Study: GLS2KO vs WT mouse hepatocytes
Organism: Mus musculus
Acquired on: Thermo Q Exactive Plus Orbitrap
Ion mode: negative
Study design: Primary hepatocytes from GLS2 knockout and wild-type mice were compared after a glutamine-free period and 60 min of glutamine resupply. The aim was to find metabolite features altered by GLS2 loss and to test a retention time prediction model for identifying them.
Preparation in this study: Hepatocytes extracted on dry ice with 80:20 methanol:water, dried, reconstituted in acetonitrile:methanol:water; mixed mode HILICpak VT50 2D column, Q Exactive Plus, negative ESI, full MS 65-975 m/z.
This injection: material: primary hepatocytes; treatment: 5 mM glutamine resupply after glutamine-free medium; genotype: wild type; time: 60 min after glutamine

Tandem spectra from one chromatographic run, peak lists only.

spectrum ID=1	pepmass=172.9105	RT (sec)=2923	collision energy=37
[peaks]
m=53.1779 i=716
m=54.4186 i=688
m=54.9085 i=655
m=72.4166 i=999
m=72.6652 i=718
m=85.5945 i=681
m=110.8252 i=618
m=118.9039 i=585
m=157.4893 i=670

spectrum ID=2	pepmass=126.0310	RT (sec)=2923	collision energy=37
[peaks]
m=53.5725 i=215
m=65.8462 i=214
m=71.6315 i=999
m=106.9406 i=199
m=112.4361 i=247

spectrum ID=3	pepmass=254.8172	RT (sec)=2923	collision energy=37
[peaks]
m=126.9052 i=999
m=254.8176 i=108

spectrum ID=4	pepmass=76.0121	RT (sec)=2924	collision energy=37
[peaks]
m=51.5604 i=95
m=52.2102 i=74
m=57.7420 i=91
m=65.2696 i=85
m=70.3642 i=94
m=73.0621 i=87
m=76.0121 i=999

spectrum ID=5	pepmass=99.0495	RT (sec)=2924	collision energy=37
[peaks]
m=82.9542 i=999

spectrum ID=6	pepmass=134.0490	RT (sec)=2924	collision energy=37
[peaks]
m=57.9053 i=34
m=92.0254 i=63
m=107.0366 i=367
m=134.0476 i=999

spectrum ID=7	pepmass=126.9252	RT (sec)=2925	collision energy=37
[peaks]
m=126.9052 i=999

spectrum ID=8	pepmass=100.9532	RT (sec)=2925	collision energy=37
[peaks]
m=84.9512 i=999

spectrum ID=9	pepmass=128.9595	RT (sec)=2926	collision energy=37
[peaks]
m=61.2316 i=627
m=63.4128 i=723
m=72.4009 i=999
m=103.6990 i=751
m=107.8663 i=638
m=111.5877 i=690

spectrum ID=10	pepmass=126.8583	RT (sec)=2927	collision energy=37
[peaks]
m=126.9052 i=999
m=127.0503 i=6

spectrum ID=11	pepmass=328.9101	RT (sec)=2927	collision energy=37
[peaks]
m=73.0692 i=27
m=74.5500 i=26
m=77.1928 i=34
m=98.9491 i=61
m=126.9051 i=999
m=159.7232 i=27
m=181.5484 i=27

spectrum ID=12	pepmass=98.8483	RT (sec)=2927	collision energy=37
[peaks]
m=82.9542 i=999

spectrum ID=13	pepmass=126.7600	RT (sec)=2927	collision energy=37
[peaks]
m=126.9051 i=999
m=127.0516 i=9

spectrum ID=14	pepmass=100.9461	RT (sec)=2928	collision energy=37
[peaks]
m=84.9513 i=42
m=100.9462 i=999

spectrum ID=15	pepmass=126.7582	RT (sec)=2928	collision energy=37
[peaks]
m=126.9050 i=999
m=127.0513 i=10

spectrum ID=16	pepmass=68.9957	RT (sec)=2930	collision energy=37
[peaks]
m=65.3484 i=96
m=68.9959 i=999

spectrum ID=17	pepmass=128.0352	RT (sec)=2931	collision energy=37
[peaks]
m=50.4176 i=83
m=71.0153 i=669
m=111.0349 i=87
m=121.4377 i=86
m=128.0354 i=999

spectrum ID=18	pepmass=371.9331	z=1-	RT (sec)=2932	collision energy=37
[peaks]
m=126.9051 i=999

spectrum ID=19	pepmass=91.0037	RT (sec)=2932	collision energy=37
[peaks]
m=53.8559 i=802
m=54.5442 i=999
m=55.4513 i=638
m=59.7563 i=730
m=62.7652 i=716
m=67.6385 i=686
m=81.5897 i=732

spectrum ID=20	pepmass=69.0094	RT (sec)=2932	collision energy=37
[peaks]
m=68.9958 i=999

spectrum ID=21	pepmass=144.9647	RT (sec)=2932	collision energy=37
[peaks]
m=71.3389 i=18
m=144.9648 i=999

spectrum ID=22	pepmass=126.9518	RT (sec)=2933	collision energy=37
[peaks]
m=126.9051 i=999

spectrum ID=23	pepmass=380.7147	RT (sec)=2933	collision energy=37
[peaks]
m=126.9051 i=999
m=380.7144 i=95

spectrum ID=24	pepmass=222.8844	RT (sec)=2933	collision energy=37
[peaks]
m=98.9492 i=999
m=100.9462 i=834
m=118.0516 i=68

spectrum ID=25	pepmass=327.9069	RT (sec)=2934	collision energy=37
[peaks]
m=126.9051 i=999

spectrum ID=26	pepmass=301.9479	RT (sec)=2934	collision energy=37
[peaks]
m=100.9462 i=116
m=102.0560 i=35
m=126.9051 i=999

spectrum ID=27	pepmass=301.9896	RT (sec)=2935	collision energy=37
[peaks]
m=100.9461 i=132
m=102.0562 i=40
m=126.9049 i=999

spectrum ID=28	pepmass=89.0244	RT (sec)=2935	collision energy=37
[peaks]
m=52.8032 i=109
m=63.4085 i=107
m=66.9692 i=97
m=72.4006 i=192
m=75.7821 i=91
m=89.0245 i=999

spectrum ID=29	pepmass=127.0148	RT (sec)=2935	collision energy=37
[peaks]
m=126.9050 i=999
m=127.0514 i=6

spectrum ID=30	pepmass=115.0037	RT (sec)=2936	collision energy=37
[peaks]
m=60.5193 i=85
m=65.3126 i=83
m=71.0139 i=999
m=71.1189 i=543

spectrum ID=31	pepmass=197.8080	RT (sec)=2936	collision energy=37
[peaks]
m=110.9394 i=68
m=160.8423 i=277
m=162.8393 i=999
m=197.8084 i=608

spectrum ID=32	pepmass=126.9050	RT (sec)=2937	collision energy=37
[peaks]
m=126.9051 i=999

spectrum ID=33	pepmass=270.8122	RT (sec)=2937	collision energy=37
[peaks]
m=70.9844 i=55
m=126.9051 i=999

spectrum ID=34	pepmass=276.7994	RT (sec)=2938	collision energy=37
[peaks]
m=71.0095 i=22
m=126.9051 i=999
m=276.7993 i=815

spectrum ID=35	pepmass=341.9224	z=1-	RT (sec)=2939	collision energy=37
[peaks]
m=126.9050 i=999

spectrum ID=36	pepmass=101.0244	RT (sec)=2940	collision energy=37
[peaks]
m=84.9513 i=999

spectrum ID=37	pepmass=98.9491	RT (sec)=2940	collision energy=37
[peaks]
m=82.9542 i=48
m=98.9491 i=999

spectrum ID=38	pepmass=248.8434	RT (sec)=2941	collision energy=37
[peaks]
m=98.9491 i=999
m=126.9051 i=118
m=248.8435 i=175

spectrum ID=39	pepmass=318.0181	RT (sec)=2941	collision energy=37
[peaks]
m=54.3955 i=121
m=59.7854 i=159
m=71.2662 i=839
m=98.9493 i=928
m=100.9461 i=999
m=105.4203 i=131
m=261.0022 i=162

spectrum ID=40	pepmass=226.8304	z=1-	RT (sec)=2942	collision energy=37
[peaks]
m=50.5765 i=17
m=59.2376 i=17
m=71.7107 i=80
m=81.1455 i=19
m=98.9493 i=36
m=99.9259 i=510
m=226.8304 i=999
